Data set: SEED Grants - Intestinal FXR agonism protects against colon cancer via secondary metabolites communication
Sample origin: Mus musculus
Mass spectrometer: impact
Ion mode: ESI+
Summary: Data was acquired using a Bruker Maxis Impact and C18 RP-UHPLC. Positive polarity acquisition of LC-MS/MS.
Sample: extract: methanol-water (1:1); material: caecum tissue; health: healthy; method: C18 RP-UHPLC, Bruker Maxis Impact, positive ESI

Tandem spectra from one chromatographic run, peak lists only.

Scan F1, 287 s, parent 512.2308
Mass	RelativeIntensity
225.114	100
183.102	27
226.116	12
224.109	9
184.087	8
182.095	2
447.242	2
185.091	2
465.253	2
263.059	2

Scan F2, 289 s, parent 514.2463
Mass	RelativeIntensity
225.113	100
183.103	21
226.117	15
224.108	9
184.087	6
182.097	3
227.119	1

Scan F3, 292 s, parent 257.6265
Mass	RelativeIntensity
183.103	100
182.098	43
184.106	32
225.114	15
225.041	13
156.092	13
170.085	11
146.059	9
253.103	9
159.065	9

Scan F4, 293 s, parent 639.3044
Mass	RelativeIntensity
429.168	100
355.263	65
301.154	57
431.185	53
516.244	27
445.202	25
353.231	19
110.072	19
182.056	19
432.179	16

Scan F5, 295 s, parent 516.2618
Mass	RelativeIntensity
225.114	100
183.103	29
226.117	15
184.087	9
224.108	8
182.097	5
179.092	3
185.090	2
197.119	2
211.133	2

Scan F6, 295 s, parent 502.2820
Mass	RelativeIntensity
211.098	100
197.119	61
211.134	52
502.283	36
212.101	16
198.122	11
210.092	10
196.113	8
212.139	7
210.128	5

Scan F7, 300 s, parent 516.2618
Mass	RelativeIntensity
225.113	100
183.102	32
226.117	19
224.107	8
184.088	7
184.104	6
227.120	3
185.091	2
182.097	2
464.282	1

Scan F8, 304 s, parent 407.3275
Mass	RelativeIntensity
353.248	100
371.256	57
197.116	34
245.149	32
159.117	29
181.124	24
133.101	23
239.181	21
199.147	21
354.256	20

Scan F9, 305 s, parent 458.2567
Mass	RelativeIntensity
183.103	100
184.106	13
182.096	11
179.093	2
181.089	1

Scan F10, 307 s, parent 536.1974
Mass	RelativeIntensity
183.103	100
263.060	37
184.106	14
182.097	10
264.061	4
262.053	3
265.057	2

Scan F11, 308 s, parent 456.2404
Mass	RelativeIntensity
183.103	100
184.106	11
182.096	10
185.109	1

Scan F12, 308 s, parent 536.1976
Mass	RelativeIntensity
183.103	100
263.060	36
184.107	14
182.097	13
264.062	4
262.054	3
166.053	2
265.060	1
159.067	1

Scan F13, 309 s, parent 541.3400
Mass	RelativeIntensity
166.053	100
440.319	60
504.315	41
339.268	31
321.258	23
183.103	22
441.320	20
505.316	17
458.327	17
149.028	16

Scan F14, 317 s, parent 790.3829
Mass	RelativeIntensity
387.181	100
105.071	81
409.164	61
267.122	53
121.065	52
147.066	23
388.184	22
129.055	14
268.126	9
122.069	7

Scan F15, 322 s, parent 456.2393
Mass	RelativeIntensity
183.103	100
182.097	14
184.107	9
197.119	4
159.065	3
181.084	2
185.111	2
437.340	2
175.031	2
156.077	2

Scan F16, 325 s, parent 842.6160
Mass	RelativeIntensity
414.300	100
415.304	21
432.307	15
431.277	9
339.269	8
450.323	8
129.102	5
120.081	5
340.273	5
416.310	4

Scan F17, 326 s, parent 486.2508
Mass	RelativeIntensity
213.113	100
214.117	13
212.107	12
146.060	11
198.090	9
274.145	9
185.117	3
164.072	2
256.131	2
183.100	2

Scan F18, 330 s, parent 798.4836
Mass	RelativeIntensity
197.118	100
409.257	26
198.122	12
409.163	12
196.112	11
486.248	9
183.103	8
410.261	7
487.252	5
485.245	3

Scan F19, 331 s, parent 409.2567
Mass	RelativeIntensity
409.256	100
357.279	16
161.134	7
358.277	5
147.118	5
175.148	4
107.088	3
121.101	3
321.256	3
133.102	3

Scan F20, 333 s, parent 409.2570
Mass	RelativeIntensity
409.257	100
253.155	4
131.088	3
289.102	2
355.276	2
185.130	2
109.104	2
183.106	2
237.182	1
325.156	1

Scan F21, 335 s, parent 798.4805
Mass	RelativeIntensity
409.257	100
197.118	88
410.261	31
183.102	15
198.122	10
411.261	8
196.112	7
486.253	6
409.161	5
762.462	5

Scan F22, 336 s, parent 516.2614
Mass	RelativeIntensity
241.108	100
199.097	52
242.111	15
240.101	9
200.100	7
198.091	6
179.092	3
243.113	1

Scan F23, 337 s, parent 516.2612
Mass	RelativeIntensity
241.109	100
199.097	52
242.111	17
200.100	11
240.102	10
198.092	7
211.132	3
262.252	2
179.089	2
514.353	2

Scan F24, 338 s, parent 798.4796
Mass	RelativeIntensity
197.118	100
391.284	63
373.273	55
355.263	27
183.102	25
409.165	19
409.257	18
198.121	16
196.112	14
392.289	12

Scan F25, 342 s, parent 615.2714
Mass	RelativeIntensity
326.140	100
168.092	24
327.143	20
325.137	9
615.268	6
167.085	3
211.100	2
197.119	2
328.147	2
326.100	1

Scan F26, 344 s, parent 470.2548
Mass	RelativeIntensity
197.118	100
196.112	15
198.122	15
183.103	8
470.256	2
182.095	2
184.106	1

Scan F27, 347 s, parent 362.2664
Mass	RelativeIntensity
362.268	100
105.034	11
173.135	10
84.085	9
133.115	8
210.051	8
111.082	7
246.880	7
161.072	7
257.199	7

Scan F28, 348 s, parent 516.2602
Mass	RelativeIntensity
241.107	100
199.098	74
148.075	74
274.144	71
225.113	46
276.161	35
164.073	20
179.095	20
242.111	17
200.097	15

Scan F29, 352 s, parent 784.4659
Mass	RelativeIntensity
183.102	100
184.106	14
182.096	13
495.334	9
477.320	4
496.337	3
377.236	2
159.091	2
120.080	2
161.131	2

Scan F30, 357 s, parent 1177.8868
Mass	RelativeIntensity
357.279	100
358.282	41
375.289	28
785.593	24
786.596	13
339.268	9
376.292	7
767.582	5
359.285	5
787.598	3
